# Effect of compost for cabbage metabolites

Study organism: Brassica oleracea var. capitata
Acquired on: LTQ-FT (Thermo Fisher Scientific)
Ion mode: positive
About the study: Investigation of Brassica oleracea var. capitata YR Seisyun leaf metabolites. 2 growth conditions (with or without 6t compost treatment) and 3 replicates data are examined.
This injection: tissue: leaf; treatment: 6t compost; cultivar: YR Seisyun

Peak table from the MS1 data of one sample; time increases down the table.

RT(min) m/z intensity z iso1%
44.22 1118.764 1.6e4 - -
44.25 327.271 2.0e4 - -
44.25 537.149 1.3e4 - -
44.28 712.491 9.7e3 - -
44.28 612.290 7.9e3 - -
44.31 117.589 1.4e4 - -
44.31 559.362 1.0e4 - -
44.35 188.019 2.7e4 - -
44.35 1124.722 2.0e4 - -
44.35 727.329 9.0e3 - -
44.38 1119.765 1.2e4 - -
44.41 707.433 2.5e4 - -
44.41 463.130 2.3e4 1 31
44.41 596.475 1.3e4 - -
44.41 733.465 9.9e3 - -
44.41 481.156 8.0e3 - -
44.45 480.157 1.5e4 - -
44.48 782.569 3.0e4 - -
44.48 308.000 2.8e4 - -
44.48 672.422 1.4e4 - -
44.48 670.428 1.3e4 - -
44.48 378.018 1.2e4 - -
44.51 1123.716 3.0e4 - -
44.51 309.997 1.9e4 - -
44.51 1119.652 1.6e4 - -
44.51 810.453 1.1e4 - -
44.51 777.542 7.4e3 - -
44.57 376.051 8.4e3 - -
44.61 383.367 1.6e4 - -
44.61 223.542 1.2e4 - -
44.61 937.566 1.1e4 - -
44.61 725.475 1.0e4 - -
44.61 708.434 1.0e4 - -
44.61 609.412 9.5e3 - -
44.64 540.601 1.8e4 - -
44.64 775.497 1.4e4 1 76
44.64 117.589 1.3e4 - -
44.64 724.456 1.0e4 - -
44.64 579.268 9.6e3 - -
44.67 380.039 2.2e4 - -
